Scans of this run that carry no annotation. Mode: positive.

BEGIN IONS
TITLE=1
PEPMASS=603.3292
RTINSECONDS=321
299.258 100
603.338 75
188.089 59
566.310 53
518.290 33
584.316 30
206.099 29
519.286 27
567.311 21
152.070 19
300.259 18
122.058 15
220.032 15
342.300 15
165.093 15
500.268 15
518.230 13
298.950 12
548.302 11
273.112 11
188.871 11
341.305 11
585.318 11
389.183 10
396.035 10
170.083 10
301.268 10
189.094 9
225.226 9
584.258 9
173.018 9
298.762 9
427.182 9
213.080 8
113.036 8
165.047 8
END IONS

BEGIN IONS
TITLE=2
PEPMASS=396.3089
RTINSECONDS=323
396.305 100
394.293 96
85.031 33
191.063 20
81.074 16
302.727 13
208.938 11
352.090 11
125.992 11
336.152 11
345.223 10
369.150 10
93.070 9
147.115 9
86.033 9
97.104 9
335.217 9
355.203 9
150.017 8
317.121 8
377.723 8
117.994 8
219.195 8
230.947 8
339.215 8
81.035 8
107.088 8
152.887 8
174.092 8
244.912 8
334.059 8
129.078 7
247.934 7
284.930 7
116.068 7
128.914 7
END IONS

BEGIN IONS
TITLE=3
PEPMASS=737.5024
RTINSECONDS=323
737.506 100
184.072 19
199.962 12
364.089 11
301.946 9
284.105 9
393.914 9
602.270 9
579.977 8
427.218 8
646.085 8
720.668 8
342.252 8
405.822 7
409.165 7
453.007 7
198.067 7
303.068 7
600.988 7
677.057 7
358.805 6
461.049 6
526.006 6
731.013 6
184.117 6
522.839 6
683.628 6
689.052 6
299.130 6
425.364 6
656.448 6
404.944 6
137.000 5
279.034 5
330.086 5
607.113 5
END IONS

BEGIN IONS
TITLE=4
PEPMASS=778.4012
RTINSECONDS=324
778.402 100
313.267 32
188.092 26
742.388 18
580.324 16
532.319 16
562.319 14
152.065 12
649.694 12
760.403 12
140.069 11
170.077 10
733.084 9
189.092 9
134.058 9
563.313 9
122.000 8
533.313 8
352.983 8
574.848 8
634.972 8
116.043 8
295.076 8
748.272 8
220.035 8
314.280 8
678.053 8
209.046 7
413.128 7
750.913 7
313.160 7
325.006 7
250.055 7
576.726 7
743.389 7
339.280 6
END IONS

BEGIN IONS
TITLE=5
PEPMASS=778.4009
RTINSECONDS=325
313.276 100
778.398 87
532.308 37
188.089 33
153.073 14
152.064 13
544.293 12
122.059 11
170.083 11
743.366 11
296.117 10
506.446 10
206.107 10
515.352 10
563.343 10
619.874 9
453.945 9
249.220 9
454.308 9
498.991 9
637.650 9
683.365 9
761.391 9
392.089 9
724.389 9
555.267 8
737.001 8
663.181 8
718.073 8
723.932 8
757.176 8
477.865 7
110.106 7
257.119 7
351.151 7
546.096 7
END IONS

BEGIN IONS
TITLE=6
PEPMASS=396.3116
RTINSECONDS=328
396.317 100
394.295 16
85.032 15
247.967 14
376.952 14
141.005 12
170.996 12
149.060 11
213.109 11
330.919 11
123.118 10
133.057 10
337.228 10
348.170 10
87.048 9
146.111 9
255.207 9
372.184 9
282.089 8
123.078 8
221.983 8
389.400 8
99.119 8
184.073 8
218.040 8
264.256 7
313.122 7
328.949 7
370.911 7
235.990 7
258.865 7
355.213 7
356.261 7
130.989 7
189.165 7
215.023 7
END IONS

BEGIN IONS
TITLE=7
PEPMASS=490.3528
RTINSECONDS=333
490.355 100
85.029 21
144.102 18
419.171 17
420.188 14
383.159 11
442.200 11
421.163 10
406.983 9
201.164 8
421.093 8
425.186 8
215.132 8
107.085 8
224.978 8
407.831 8
332.073 7
422.495 7
445.202 7
447.231 7
437.187 7
254.003 7
311.170 7
435.067 7
137.130 7
177.163 7
184.071 7
300.262 7
433.151 7
440.896 7
135.082 6
243.051 6
385.191 6
421.045 6
436.500 6
136.916 6
END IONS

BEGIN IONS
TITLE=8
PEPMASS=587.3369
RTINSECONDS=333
532.303 100
299.256 56
188.089 30
234.052 22
587.344 21
154.085 20
172.094 19
190.108 15
533.296 15
503.300 14
300.258 12
568.319 11
532.249 9
514.305 8
308.093 8
523.522 7
551.320 7
532.177 7
136.071 6
151.019 6
550.337 6
155.010 6
198.214 6
475.348 6
344.658 6
550.304 6
136.923 5
249.115 5
299.151 5
499.540 5
570.656 5
243.239 5
378.970 5
584.106 5
199.127 5
207.203 5
END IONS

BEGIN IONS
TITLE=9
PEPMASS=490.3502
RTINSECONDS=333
490.349 100
85.029 14
437.184 13
419.180 9
149.014 6
194.804 6
439.054 6
307.200 6
457.840 6
426.838 5
145.048 5
148.116 5
348.986 5
395.183 5
283.157 5
464.469 5
106.918 5
435.711 5
442.193 5
466.024 5
243.940 5
280.910 5
477.197 5
158.999 5
443.212 5
255.000 4
423.052 4
480.031 4
121.101 4
131.003 4
318.882 4
350.096 4
353.298 4
448.822 4
469.003 4
125.061 4
END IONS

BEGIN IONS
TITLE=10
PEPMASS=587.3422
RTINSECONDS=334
532.301 100
299.256 64
136.075 28
550.315 25
587.339 24
533.296 21
154.084 21
502.293 16
172.095 15
190.107 13
300.259 13
122.059 12
514.289 12
551.308 11
515.293 10
288.090 9
277.061 9
532.229 8
137.078 8
225.215 8
290.070 8
263.973 7
102.058 7
165.003 6
206.103 6
264.271 6
422.268 6
480.906 6
504.312 6
526.594 6
446.836 6
568.313 6
96.047 6
129.065 6
276.062 6
299.216 6
END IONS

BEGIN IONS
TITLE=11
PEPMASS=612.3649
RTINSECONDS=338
313.272 100
188.090 66
532.305 44
598.332 22
580.325 17
122.062 16
140.072 14
514.288 13
206.098 12
170.080 11
314.269 10
220.037 10
528.307 8
224.111 7
276.055 6
576.327 6
580.248 6
152.071 6
189.091 6
529.308 5
278.302 5
454.300 5
558.310 5
594.331 5
338.052 4
294.065 4
599.348 4
123.063 4
325.272 4
210.949 3
436.275 3
577.322 3
559.518 3
239.228 3
533.297 3
558.363 3
END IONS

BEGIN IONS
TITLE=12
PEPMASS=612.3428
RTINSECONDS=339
313.272 100
188.091 42
532.298 28
580.324 24
122.059 23
206.101 22
598.340 20
152.069 16
528.315 13
294.075 12
220.036 11
314.278 11
140.068 11
514.291 8
325.268 7
170.083 7
134.059 6
532.233 6
142.937 6
533.297 5
529.313 5
79.055 5
282.277 4
580.267 4
269.917 4
276.061 4
595.356 4
268.057 3
563.505 3
533.416 3
577.290 3
250.748 3
189.096 3
581.320 3
222.037 3
243.134 3
END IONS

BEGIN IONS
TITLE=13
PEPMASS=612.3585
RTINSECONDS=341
313.271 100
188.090 72
528.314 24
532.305 21
122.062 19
152.069 18
598.338 17
580.321 17
170.079 16
206.102 14
220.035 12
612.354 11
124.076 8
514.292 7
134.061 7
529.318 6
127.040 6
106.067 5
142.939 5
576.330 5
199.122 5
86.058 5
276.058 5
466.278 4
516.870 4
314.273 4
454.290 4
282.273 4
389.097 4
514.236 4
582.559 4
140.066 4
451.357 4
286.065 3
338.031 3
506.715 3
END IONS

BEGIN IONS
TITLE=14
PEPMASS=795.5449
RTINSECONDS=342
795.544 100
538.516 6
793.404 4
739.988 3
672.883 3
662.597 3
383.010 2
178.018 2
685.244 2
690.331 2
539.528 2
277.087 2
702.084 2
184.071 2
274.900 2
303.915 2
637.356 2
698.241 2
327.651 2
752.961 2
754.338 2
532.762 2
734.806 2
737.701 2
748.585 2
792.505 2
399.035 2
674.884 2
741.500 2
777.595 2
792.402 2
266.282 2
363.016 2
464.763 2
752.238 2
154.934 2
END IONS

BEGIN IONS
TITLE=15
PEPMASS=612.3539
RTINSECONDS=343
313.272 100
188.089 58
532.303 44
514.297 18
580.323 17
528.305 16
598.327 16
220.036 16
152.068 15
134.062 14
325.275 14
140.071 13
559.325 11
558.316 10
122.065 10
532.346 10
314.272 9
294.066 9
220.116 7
533.313 6
576.328 6
206.097 5
540.312 5
576.459 5
577.339 5
313.203 5
307.763 5
599.336 5
123.062 5
232.116 5
226.108 5
395.045 4
421.205 4
552.234 4
562.008 4
135.136 4
END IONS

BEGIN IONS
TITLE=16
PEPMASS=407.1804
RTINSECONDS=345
407.183 100
375.265 13
339.215 12
365.250 11
399.867 10
357.235 9
374.098 8
184.072 8
363.294 7
157.046 7
299.144 7
303.956 7
385.784 7
85.064 7
266.988 7
331.224 7
375.041 7
126.063 6
134.970 6
255.153 6
313.240 6
359.255 6
103.022 6
196.885 6
312.337 6
339.947 6
164.982 5
167.018 5
191.046 5
END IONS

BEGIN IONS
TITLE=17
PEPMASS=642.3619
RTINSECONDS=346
339.287 100
642.367 72
539.275 54
558.319 44
188.093 32
152.069 29
190.949 25
606.331 24
557.283 21
624.347 20
598.327 18
340.297 15
134.057 15
213.965 13
540.308 13
136.925 12
558.236 12
593.310 11
231.973 10
572.171 10
127.042 10
154.932 10
226.948 10
294.078 10
594.313 10
109.018 9
517.278 9
206.093 9
313.277 9
509.169 9
290.148 9
622.034 9
106.889 8
142.051 8
490.948 8
562.719 8
END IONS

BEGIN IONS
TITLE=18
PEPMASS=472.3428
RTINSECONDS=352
472.344 100
433.239 26
285.239 14
381.661 12
214.949 11
232.965 11
258.749 11
319.795 11
230.983 10
470.336 10
97.065 10
144.100 9
317.004 9
136.931 9
263.231 9
187.121 8
85.030 8
132.079 8
453.144 8
117.067 8
176.990 8
386.113 8
396.990 8
469.169 8
249.014 7
182.974 7
428.174 7
442.517 7
467.196 7
425.336 7
427.012 7
433.175 7
131.082 6
152.993 6
219.010 6
358.208 6
END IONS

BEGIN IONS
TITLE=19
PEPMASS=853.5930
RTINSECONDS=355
853.588 100
184.071 6
850.507 6
359.864 5
429.281 5
700.515 5
764.364 5
569.196 5
224.917 5
338.974 4
441.079 4
296.061 4
617.008 4
317.183 4
650.247 4
269.022 4
454.906 4
410.819 4
476.275 4
716.612 4
808.982 4
547.446 3
635.342 3
745.057 3
815.357 3
86.060 3
186.066 3
408.814 3
487.018 3
508.232 3
608.086 3
622.371 3
735.122 3
277.849 3
330.200 3
356.322 3
END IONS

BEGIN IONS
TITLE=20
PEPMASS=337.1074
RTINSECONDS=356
337.103 100
335.207 11
262.970 10
320.293 10
248.946 9
240.926 8
190.965 7
170.907 6
89.060 6
330.912 6
136.940 5
170.976 5
289.078 5
329.172 5
81.068 5
181.017 5
296.045 5
308.107 5
207.172 5
210.961 5
334.252 5
243.052 4
268.982 4
293.207 4
228.905 4
277.999 4
END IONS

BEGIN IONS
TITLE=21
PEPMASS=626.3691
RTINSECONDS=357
623.031 100
624.034 26
188.090 12
541.005 10
542.322 7
626.364 7
559.026 7
245.935 6
247.934 5
289.940 5
152.074 4
327.288 4
622.034 4
478.994 3
267.945 3
477.003 3
542.015 3
546.316 3
198.966 3
351.956 3
332.954 3
269.937 3
397.997 3
104.093 3
206.093 3
274.934 3
415.968 3
311.944 3
528.313 3
623.350 3
212.913 2
272.931 2
416.967 2
271.145 2
434.247 2
591.351 2
END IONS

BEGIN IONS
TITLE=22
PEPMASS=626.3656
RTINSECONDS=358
623.032 100
624.036 24
542.331 12
541.004 11
626.368 8
327.284 8
247.933 8
590.345 7
188.089 7
559.020 6
622.036 6
245.935 6
331.951 6
152.067 4
415.972 4
543.319 4
246.921 4
122.059 4
455.996 4
290.943 4
267.932 3
271.939 3
155.010 3
289.945 3
294.079 3
624.342 3
268.926 3
477.996 3
268.948 3
210.959 3
288.932 3
547.353 3
572.354 3
85.026 2
340.287 2
456.993 2
END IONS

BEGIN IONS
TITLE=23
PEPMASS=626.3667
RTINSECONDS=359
623.032 100
624.034 41
626.366 17
542.323 16
188.092 12
572.334 12
541.006 9
339.289 9
245.936 7
243.940 7
608.350 7
543.329 6
622.036 6
594.341 5
590.350 5
413.977 5
591.343 5
623.109 5
331.947 5
609.349 5
329.959 5
394.988 4
456.985 4
246.922 4
269.938 4
414.987 4
559.025 4
353.961 4
332.952 4
227.920 4
308.937 4
477.997 4
152.066 4
265.247 4
247.932 4
119.052 3
END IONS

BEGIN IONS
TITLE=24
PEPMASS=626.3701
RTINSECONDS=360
623.032 100
624.031 32
572.337 19
626.371 15
188.093 13
542.327 11
590.343 8
541.010 8
543.328 7
542.013 7
573.342 6
339.306 6
154.085 6
622.947 5
291.939 4
339.289 4
478.987 4
287.949 4
220.038 4
247.927 4
289.942 4
274.932 4
205.184 4
204.970 3
122.063 3
559.022 3
267.938 3
622.037 3
328.296 3
394.981 3
594.345 3
97.106 3
351.952 3
538.082 3
244.916 2
245.938 2
END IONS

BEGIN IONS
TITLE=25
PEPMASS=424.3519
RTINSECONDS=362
85.031 100
398.227 33
133.099 31
388.317 31
119.093 25
151.052 25
83.092 24
125.123 23
293.021 23
350.295 23
267.045 19
295.953 19
315.078 19
341.259 19
228.135 18
357.238 18
365.066 17
375.999 17
176.966 17
207.170 17
352.149 17
421.795 17
123.116 16
231.085 16
254.008 16
299.988 16
325.290 16
382.977 16
422.243 16
140.929 15
152.114 15
315.221 15
328.048 15
332.224 15
421.238 15
144.102 14
END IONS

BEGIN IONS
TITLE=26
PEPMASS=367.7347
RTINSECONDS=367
275.151 100
277.152 88
286.157 29
297.167 22
298.171 21
257.140 17
272.996 17
303.150 15
184.075 13
198.945 13
268.152 13
228.975 12
276.151 12
293.171 12
327.669 12
283.016 11
285.884 11
95.086 10
210.968 10
240.103 10
148.092 10
277.274 10
239.112 10
276.806 10
136.935 9
246.025 9
321.205 9
344.943 9
112.994 8
185.072 8
349.193 8
352.320 8
184.053 8
255.993 8
END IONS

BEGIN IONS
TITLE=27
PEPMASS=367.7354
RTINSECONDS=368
277.150 100
275.151 65
184.076 27
104.104 25
286.164 20
167.040 20
185.073 20
276.754 20
297.166 18
293.161 17
314.081 17
316.176 17
289.202 15
303.144 15
326.120 14
288.158 13
340.153 13
286.108 13
276.883 13
137.100 12
158.032 10
274.911 10
275.191 10
316.082 10
331.224 10
222.094 10
334.293 10
347.272 10
121.099 9
182.948 9
198.968 9
245.100 9
254.082 9
321.159 9
359.180 9
140.001 9
END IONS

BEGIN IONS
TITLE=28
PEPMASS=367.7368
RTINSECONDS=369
286.157 100
277.156 79
285.691 29
293.163 27
276.114 25
169.188 24
250.184 24
275.150 23
331.242 23
118.921 22
211.149 22
331.214 22
184.995 21
184.082 21
276.897 21
360.224 21
277.880 19
349.184 19
123.990 18
295.163 18
185.109 18
218.996 18
257.129 18
267.837 18
288.186 18
304.152 18
163.014 17
288.164 17
112.988 16
125.000 16
END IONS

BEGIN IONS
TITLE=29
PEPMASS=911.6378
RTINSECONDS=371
911.630 100
104.107 15
726.696 9
401.837 8
329.669 8
767.383 7
506.183 7
830.094 7
487.060 7
715.659 7
908.691 7
607.086 6
283.003 6
382.058 6
310.897 5
411.033 5
818.661 5
242.939 5
480.169 5
847.061 5
253.014 4
360.683 4
459.246 4
518.323 4
476.276 4
606.407 4
907.672 4
213.933 4
610.872 4
649.301 4
854.500 4
242.150 4
460.266 4
620.231 4
741.438 4
830.687 4
END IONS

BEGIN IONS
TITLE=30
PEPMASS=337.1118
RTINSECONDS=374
226.988 100
284.231 97
270.046 89
202.945 86
277.214 83
277.159 75
271.129 69
192.893 64
279.975 50
305.071 50
301.918 44
327.034 44
END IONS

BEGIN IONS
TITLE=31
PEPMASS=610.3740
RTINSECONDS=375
556.340 100
136.075 69
290.075 29
557.336 29
610.369 24
327.287 22
172.099 20
234.053 17
419.314 17
137.079 16
216.044 15
288.240 15
560.317 13
608.354 13
273.069 12
177.115 11
267.873 11
298.976 11
424.218 11
354.677 11
568.225 11
173.101 10
548.738 10
577.970 10
581.923 10
599.987 10
95.015 10
235.055 10
540.811 10
334.992 9
433.151 9
365.254 9
438.938 9
550.310 9
437.785 9
269.135 8
END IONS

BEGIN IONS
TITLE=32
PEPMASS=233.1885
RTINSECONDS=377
233.187 100
149.014 17
198.119 15
167.017 13
210.125 10
143.996 10
219.012 9
131.997 8
217.161 8
171.079 8
132.090 7
137.998 7
221.064 6
135.123 6
151.015 6
211.998 5
END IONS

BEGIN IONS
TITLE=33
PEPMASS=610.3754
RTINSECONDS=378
556.339 100
136.076 40
610.370 38
290.083 26
558.356 21
154.085 16
234.050 14
557.337 14
565.005 12
574.346 11
579.949 11
220.033 10
530.308 10
347.142 9
576.271 9
172.089 8
569.891 8
576.360 8
580.518 8
230.997 8
440.752 8
589.114 8
399.693 8
549.240 8
252.922 8
364.856 8
366.998 8
510.884 8
560.339 8
97.995 7
109.064 7
216.036 7
566.362 7
559.090 7
129.106 7
540.351 7
END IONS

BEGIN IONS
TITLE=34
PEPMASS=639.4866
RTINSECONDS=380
357.228 100
339.218 88
639.484 87
375.244 32
341.308 23
340.228 22
358.242 21
376.244 17
321.204 13
188.093 10
303.183 7
269.094 7
509.121 5
162.028 5
337.104 5
357.138 5
380.268 5
542.332 5
220.845 5
321.252 5
339.172 5
352.249 5
421.045 5
499.133 5
601.795 5
623.308 5
234.057 4
371.088 4
377.226 4
623.937 4
345.734 4
351.049 4
620.371 4
96.044 4
122.061 4
358.030 4
END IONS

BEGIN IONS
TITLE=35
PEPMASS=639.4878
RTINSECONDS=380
339.220 100
357.230 92
639.488 68
375.239 33
321.212 21
358.225 16
340.229 13
604.361 12
188.094 9
136.076 8
341.301 8
317.687 7
355.218 7
376.252 7
491.827 6
586.357 6
448.225 6
629.394 6
238.963 6
574.032 6
186.081 5
315.030 5
327.223 5
188.937 5
459.250 5
163.034 5
210.917 5
190.104 5
281.996 5
363.741 5
475.305 5
560.995 5
341.206 4
343.154 4
87.076 4
340.176 4
END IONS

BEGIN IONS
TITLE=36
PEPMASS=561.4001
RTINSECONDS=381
561.396 100
124.079 5
160.065 4
250.003 4
172.951 4
411.765 3
285.138 3
517.289 3
189.018 3
206.930 3
379.822 3
504.275 3
521.180 3
298.351 3
440.243 3
559.096 3
86.099 3
135.114 3
365.070 3
496.301 3
535.578 3
226.076 3
413.310 3
288.916 3
332.030 3
365.223 3
506.233 2
159.116 2
169.092 2
335.071 2
348.938 2
446.269 2
130.053 2
356.880 2
357.227 2
156.095 2
END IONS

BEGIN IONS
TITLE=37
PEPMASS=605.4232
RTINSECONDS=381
605.423 100
192.940 8
303.249 7
603.424 6
95.086 6
423.332 6
184.072 5
173.024 5
219.076 5
475.022 5
523.094 5
552.944 5
149.957 5
175.003 5
443.711 5
463.230 5
466.199 5
497.324 5
96.091 4
436.333 4
561.254 4
490.999 4
505.081 4
152.070 4
485.269 4
545.375 4
279.232 4
355.158 4
504.513 4
253.096 4
376.171 4
540.276 4
564.220 4
596.523 4
197.983 4
229.013 4
END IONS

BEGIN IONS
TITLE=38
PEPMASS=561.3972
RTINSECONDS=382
561.400 100
145.105 9
534.236 9
431.691 8
181.974 8
352.990 8
386.227 8
508.175 8
97.068 8
531.954 8
229.130 7
233.105 7
391.013 7
441.232 7
487.128 7
551.297 7
552.772 7
338.183 7
403.020 7
421.657 7
216.014 6
235.089 6
237.108 6
245.985 6
313.056 6
541.022 6
236.923 6
558.451 6
559.391 6
253.140 6
522.184 6
206.982 5
284.071 5
471.213 5
327.291 5
498.252 5
END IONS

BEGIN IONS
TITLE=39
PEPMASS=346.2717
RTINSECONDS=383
346.269 100
311.068 16
315.136 14
344.277 12
106.043 12
297.134 11
193.178 11
275.248 10
306.332 10
326.284 9
230.111 9
268.095 9
76.044 9
141.126 9
246.989 8
95.081 8
303.141 8
305.242 8
167.078 7
263.035 7
285.200 7
170.899 6
290.845 6
332.095 6
180.994 6
293.212 6
327.304 6
343.142 6
95.020 6
327.277 6
296.108 5
269.184 5
END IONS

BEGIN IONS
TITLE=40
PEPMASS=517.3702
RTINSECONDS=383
517.373 100
104.106 32
184.074 18
416.990 8
459.244 8
459.276 8
499.265 8
383.857 7
417.272 7
454.674 7
146.981 7
395.086 7
123.120 7
240.096 7
498.348 7
499.326 7
165.034 7
328.951 7
372.766 7
387.174 7
457.259 7
475.086 7
304.823 6
322.731 6
487.384 6
491.215 6
279.095 6
414.153 6
253.136 5
329.184 5
473.446 5
482.358 5
496.336 5
401.208 5
419.995 5
436.206 5
END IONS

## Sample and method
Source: Homo sapiens
Acquired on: impact
Study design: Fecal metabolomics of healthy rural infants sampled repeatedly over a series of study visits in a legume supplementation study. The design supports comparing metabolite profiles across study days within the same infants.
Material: feces
Time: day 18
Clinical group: healthy
Method: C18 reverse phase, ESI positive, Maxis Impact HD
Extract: ethanol-water (9:1)
Title: Malawi Legume Study
Tags: Stool, metabolomics
